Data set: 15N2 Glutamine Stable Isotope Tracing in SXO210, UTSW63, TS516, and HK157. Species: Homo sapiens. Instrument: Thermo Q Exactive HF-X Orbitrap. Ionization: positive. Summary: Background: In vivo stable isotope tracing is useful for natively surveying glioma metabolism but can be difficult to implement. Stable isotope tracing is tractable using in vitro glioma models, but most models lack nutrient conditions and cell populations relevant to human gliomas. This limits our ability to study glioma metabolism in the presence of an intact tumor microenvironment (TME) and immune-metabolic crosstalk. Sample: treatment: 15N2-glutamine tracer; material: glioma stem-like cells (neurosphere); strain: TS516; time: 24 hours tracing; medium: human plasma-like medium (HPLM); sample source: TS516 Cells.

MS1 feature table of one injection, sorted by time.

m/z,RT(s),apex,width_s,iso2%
118.065,614,2.4e4,25,-
94.929,615,1.5e5,63,-
320.872,615,8.3e4,24,-
452.878,615,8.1e4,28,-
250.891,615,4.2e4,25,-
136.096,616,6.4e4,18,-
203.052,616,6.2e4,35,-
82.945,616,3.4e4,26,-
338.340,616,2.9e4,43,-
438.840,616,2.6e4,36,-
334.959,616,2.3e4,6,-
234.909,616,2.2e4,20,-
89.034,616,2.2e4,38,-
104.992,618,1.2e5,67,-
374.902,618,8.7e4,35,-
260.906,618,4.2e4,52,-
409.920,618,2.3e4,16,-
293.987,618,2.3e4,7,-
276.195,618,2.2e4,19,-
484.827,618,2.1e4,12,-
375.936,619,9.4e4,45,-
176.875,619,5.1e4,48,-
205.154,619,5.1e4,14,-
317.933,619,3.3e4,16,-
82.052,619,2.2e4,24,-
139.050,620,3.2e4,35,-
85.041,621,4.0e4,5,-
402.990,621,2.8e4,6,-
112.075,621,2.7e4,80,-
188.896,621,2.4e4,6,-
365.034,622,1.9e5,7,-
371.042,622,8.7e4,7,-
387.016,622,8.5e4,8,-
350.057,622,6.0e4,7,-
381.008,622,4.1e4,5,-
366.031,622,4.0e4,7,-
408.998,622,3.6e4,6,-
331.068,622,3.2e4,8,-
156.948,622,3.0e4,8,-
204.097,622,2.7e4,35,-
388.013,622,2.7e4,7,-
311.133,622,2.6e4,23,-
124.085,622,2.5e4,70,-
227.063,622,2.3e4,5,-
89.079,622,2.3e4,29,-
311.944,622,2.2e4,46,-
349.061,623,2.4e5,7,-
99.055,623,1.1e5,184,-
265.111,623,1.0e5,47,-
172.922,623,5.0e4,6,-
131.047,623,3.9e4,13,-
150.940,623,2.9e4,6,-
306.094,625,2.4e5,9,-
285.068,625,1.8e5,14,-
102.055,625,1.0e5,15,-
149.057,625,8.7e4,9,-
301.042,625,8.0e4,13,-
484.983,625,6.4e4,5,-
262.896,625,5.2e4,13,-
90.074,625,4.4e4,13,-
198.866,625,2.9e4,8,-
143.039,625,2.8e4,7,-
217.081,625,2.6e4,12,-
182.890,625,2.5e4,14,-
370.121,625,2.2e4,32,-
331.053,626,3.1e5,5,-
447.027,626,1.4e5,7,-
463.001,626,1.1e5,7,-
117.102,626,6.0e4,81,-
212.842,626,5.5e4,12,-
271.052,626,5.5e4,10,-
374.845,626,5.2e4,10,-
469.009,626,5.0e4,6,-
488.949,626,4.3e4,8,-
432.084,626,3.6e4,20,-
448.024,626,3.5e4,5,-
182.892,626,3.3e4,12,-
88.039,626,3.0e4,14,-
159.112,626,3.0e4,39,-
332.791,626,2.6e4,7,-
194.153,626,2.6e4,13,-
760.582,626,2.5e4,13,-
239.138,626,2.3e4,8,-
240.094,626,2.2e4,33,-
404.175,626,2.2e4,12,-
210.133,627,2.8e5,13,-
184.073,627,1.4e5,10,-
316.816,627,1.2e5,8,-
356.074,627,1.1e5,8,-
220.915,627,1.1e5,6,-
183.965,627,8.2e4,9,-
177.086,627,7.2e4,10,-
180.086,627,6.9e4,14,-
416.781,627,6.0e4,5,-
310.200,627,5.8e4,8,-
378.057,627,5.5e4,6,-
582.950,627,5.4e4,6,-
144.982,627,5.2e4,9,-
280.857,627,4.9e4,7,-
187.126,627,4.7e4,8,-
122.078,627,4.5e4,9,-
540.740,627,3.7e4,5,-
122.096,627,3.6e4,10,-
160.908,627,3.2e4,7,-
383.216,627,3.1e4,54,-
298.993,627,2.6e4,29,-
400.806,627,2.6e4,6,-
287.026,627,2.4e4,7,-
149.023,628,3.1e5,82,-
294.834,628,3.0e5,7,-
398.809,628,2.8e5,7,-
210.079,628,2.0e5,15,-
414.783,628,1.9e5,7,-
300.842,628,1.8e5,9,-
136.061,628,1.7e5,43,-
382.836,628,1.6e5,7,-
205.081,628,1.4e5,7,-
309.087,628,1.3e5,10,-
114.055,628,1.0e5,7,-
249.071,628,1.0e5,8,-
420.791,628,9.7e4,7,-
518.758,628,9.3e4,5,-
284.869,628,9.3e4,8,-
247.092,628,9.2e4,5,-
534.732,628,7.8e4,5,-
236.889,628,7.2e4,8,-
429.010,628,7.1e4,8,-
450.992,628,6.2e4,9,-
436.765,628,6.0e4,7,-
73.273,628,6.0e4,5,-
264.883,628,5.9e4,6,-
556.714,628,5.4e4,5,-
257.931,628,5.4e4,7,-
472.974,628,5.2e4,8,-
310.808,628,4.9e4,6,-
345.086,628,4.9e4,13,-
214.983,628,4.7e4,38,-
356.838,628,4.6e4,7,-
430.757,628,4.6e4,5,-
160.910,628,4.6e4,8,-
340.864,628,4.6e4,6,-
109.101,628,4.4e4,23,-
404.817,628,4.3e4,6,-
134.044,628,4.1e4,8,-
365.206,628,3.9e4,21,-
268.132,628,2.8e4,15,-
466.967,628,2.7e4,7,-
195.087,628,2.7e4,13,-
232.065,628,2.5e4,6,-
171.131,628,2.4e4,14,-
73.274,628,2.3e4,5,-
73.076,628,2.3e4,7,-
174.886,629,2.7e5,8,-
224.841,629,9.3e4,9,-
358.871,629,8.0e4,8,-
322.824,629,7.7e4,9,-
338.799,629,6.5e4,9,-
144.065,629,4.6e4,21,-
176.884,629,4.3e4,7,-
144.934,629,4.1e4,7,-
296.832,629,3.7e4,6,-
204.912,629,3.6e4,9,-
354.025,629,3.6e4,12,-
369.999,629,3.0e4,6,-
164.091,629,2.9e4,22,-
367.990,629,2.4e4,21,-
270.953,629,2.3e4,67,-
82.052,629,2.2e4,18,-
118.062,629,2.1e4,83,-
403.130,630,7.4e4,15,-
220.886,630,4.8e4,10,-
307.025,630,3.3e4,16,-
306.851,630,3.2e4,9,-
342.899,630,3.0e4,8,-
310.085,630,2.9e4,13,-
85.051,630,2.3e4,42,-
196.868,632,2.4e5,13,-
213.159,632,3.8e4,14,-
492.815,632,3.8e4,9,-
238.852,632,3.0e4,13,-
121.101,632,2.9e4,22,-
122.071,633,6.2e4,39,-
144.047,633,3.2e4,6,-
156.948,633,2.6e4,23,-
138.066,634,2.4e4,59,-
246.889,635,2.3e4,5,-
518.898,635,2.2e4,12,-
169.133,636,2.2e4,20,-
342.854,637,2.4e4,33,-
121.064,637,2.4e4,28,-
315.066,637,2.3e4,75,-
351.018,637,2.2e4,7,-
158.921,639,7.8e4,65,-
254.979,639,5.3e4,39,-
382.875,639,5.2e4,24,-
337.886,639,2.4e4,35,-
309.165,639,2.4e4,14,-
112.895,641,7.4e4,50,-
202.885,641,2.8e4,13,-
174.895,641,2.5e4,6,-
396.841,641,2.5e4,21,-
142.948,642,1.1e5,59,-
320.872,642,6.9e4,35,-
398.849,642,5.2e4,25,-
319.876,642,2.1e4,16,-
141.113,643,2.1e5,185,-
444.030,643,8.9e4,15,-
304.898,643,8.8e4,86,-
293.933,643,2.1e4,14,-
80.948,645,8.9e4,130,-
322.909,645,6.3e4,63,-
445.026,645,6.2e4,16,-
278.902,645,5.4e4,25,-
466.011,645,3.5e4,12,-
467.008,645,2.3e4,8,-
260.906,646,3.6e4,43,-
103.061,646,3.1e4,20,-
89.034,646,2.1e4,21,-
175.143,647,1.2e5,14,-
390.981,647,3.6e4,59,-
94.045,647,2.5e4,12,-
96.927,647,2.3e4,24,-
290.883,647,2.1e4,19,-
338.883,648,7.1e4,104,-
250.891,648,5.7e4,28,-
220.924,648,4.2e4,36,-
80.954,648,2.8e4,20,-
200.102,648,2.2e4,15,-
317.988,648,2.2e4,32,-
176.875,649,6.3e4,60,-
252.048,649,2.9e4,36,-
234.917,649,2.6e4,73,-
306.857,649,2.5e4,53,-
386.152,649,2.4e4,19,-
506.956,649,2.2e4,21,-
470.841,649,2.1e4,6,-
269.017,650,1.3e5,77,-
156.076,650,1.1e5,73,-
180.903,650,9.4e4,47,-
164.929,650,7.1e4,49,-
196.877,650,4.0e4,35,-
90.074,650,3.2e4,5,-
399.143,650,2.1e4,24,-
168.945,652,4.2e4,45,-
400.886,652,2.4e4,46,-
230.916,652,2.2e4,11,-
258.880,653,2.4e4,35,-
344.891,653,2.3e4,8,-
91.054,654,2.1e5,67,-
90.074,654,5.6e4,12,-
485.970,654,3.4e4,15,-
312.899,654,2.2e4,9,-
89.087,654,2.1e4,21,-
94.929,655,1.7e5,158,-
104.992,655,1.3e5,214,-
484.974,655,5.5e4,14,-
160.096,655,2.4e4,18,-
364.865,655,2.4e4,16,-
171.132,655,2.3e4,26,-
107.966,655,2.2e4,19,-
96.921,656,9.8e4,104,-
375.007,656,5.3e4,95,-
200.893,657,4.2e4,74,-
380.867,657,2.4e4,29,-
193.133,657,2.3e4,39,-
139.987,657,2.3e4,34,-
236.898,659,3.2e4,18,-
236.997,660,1.0e5,14,-
336.846,660,2.6e4,40,-
252.971,661,7.2e4,14,-
156.980,661,6.4e4,20,-
122.078,661,3.7e4,8,-
178.986,661,2.5e4,53,-
244.190,661,2.1e4,16,-
172.096,661,2.1e4,11,-
162.034,662,9.8e4,47,-
258.979,662,4.6e4,11,-
274.953,662,4.5e4,14,-
420.831,662,2.6e4,63,-
198.159,662,2.1e4,27,-
115.094,663,3.3e4,29,-
167.106,663,2.2e4,14,-
157.133,665,5.2e4,23,-
316.949,665,3.0e4,18,-
376.992,665,2.5e4,15,-
224.127,665,2.3e4,20,-
412.887,665,2.3e4,35,-
199.998,666,5.7e4,36,-
93.021,666,3.4e4,8,-
470.850,666,2.7e4,38,-
372.070,666,2.6e4,83,-
164.128,667,4.6e4,20,-
449.112,667,2.3e4,57,-
518.898,667,2.1e4,23,-
224.908,668,2.8e4,188,-
159.112,668,2.4e4,26,-
328.160,668,2.1e4,22,-
424.100,669,5.9e4,11,-
122.083,670,9.6e4,25,-
381.078,670,2.4e4,20,-
222.087,670,2.4e4,29,-
446.082,672,3.0e4,8,-
207.158,672,2.9e4,22,-
122.083,673,8.8e4,32,-
122.106,673,5.9e4,39,-
299.822,673,3.3e4,9,-
284.847,673,3.1e4,7,-
283.849,673,3.1e4,9,-
280.849,673,2.8e4,7,-
302.822,673,2.7e4,12,-
240.094,673,2.5e4,9,-
286.848,674,3.4e4,11,-
118.088,674,2.8e4,26,-
151.115,675,2.2e4,29,-
98.060,677,3.0e4,39,-
114.892,677,2.5e4,7,-
149.059,677,2.4e4,32,-
136.061,679,1.6e5,14,-
218.936,679,2.8e4,86,-
122.088,679,2.2e4,16,-
146.925,680,6.1e4,26,-
178.035,680,2.5e4,87,-
107.966,680,2.2e4,20,-
461.898,681,2.8e4,50,-
77.071,681,2.5e4,60,-
234.909,681,2.4e4,18,-
200.967,681,2.3e4,30,-
148.060,681,2.2e4,18,-
139.987,681,2.2e4,22,-
122.078,682,4.9e4,9,-
396.989,682,3.1e4,9,-
296.101,682,2.5e4,45,-
146.980,682,2.4e4,9,-
92.057,683,2.5e4,7,-
357.980,683,2.1e4,26,-
85.051,684,2.2e4,9,-
298.186,686,1.5e5,21,-
109.076,686,4.4e4,43,-
85.028,686,2.3e4,16,-
208.934,687,3.4e4,86,-
311.133,687,2.6e4,52,-
162.899,688,6.0e4,94,-
148.096,688,2.4e4,29,-
510.837,688,2.2e4,28,-
184.919,689,5.6e4,136,-
464.080,689,5.6e4,11,-
266.865,689,5.2e4,93,-
149.044,689,2.6e4,8,-
369.248,689,2.6e4,26,-
388.225,689,2.1e4,63,-
189.159,690,2.3e5,16,-
122.084,690,6.7e4,8,-
130.061,690,3.3e4,23,-
239.113,690,3.1e4,13,-
90.074,691,5.5e4,7,-
209.012,691,2.9e4,117,-
336.942,693,2.4e4,14,-
251.053,694,3.5e4,20,-
107.085,694,2.8e4,29,-
156.113,694,2.3e4,8,-
523.995,696,3.2e4,19,-
76.075,696,2.8e4,26,-
83.061,696,2.7e4,9,-
115.050,696,2.4e4,30,-
74.097,697,8.2e4,12,-
406.004,697,8.0e4,12,-
407.002,697,3.6e4,12,-
381.078,697,2.7e4,21,-
193.133,697,2.2e4,23,-
405.007,699,1.9e5,11,-
598.065,699,3.0e4,11,-
662.957,699,2.5e4,11,-
80.954,699,2.4e4,67,-
646.984,699,2.2e4,7,-
204.097,699,2.1e4,25,-
603.021,700,1.1e5,9,-
97.028,700,9.0e4,13,-
625.003,700,5.6e4,9,-
151.096,700,2.6e4,43,-
640.976,701,4.7e4,11,-
618.994,701,4.1e4,7,-
426.989,701,3.5e4,9,-
202.885,701,2.5e4,61,-
220.966,701,2.4e4,50,-
202.068,701,2.4e4,56,-
96.927,701,2.3e4,43,-
274.993,701,2.2e4,25,-
90.074,702,5.8e4,11,-
356.891,702,2.5e4,7,-
281.050,703,2.8e4,22,-
524.993,703,2.8e4,28,-
404.175,703,2.7e4,16,-
270.953,703,2.2e4,26,-
364.865,703,2.1e4,19,-
250.037,703,2.1e4,39,-
91.054,704,2.1e5,43,-
341.002,704,3.5e4,11,-
303.902,706,3.2e4,82,-
365.206,706,2.5e4,57,-
290.883,706,2.4e4,29,-
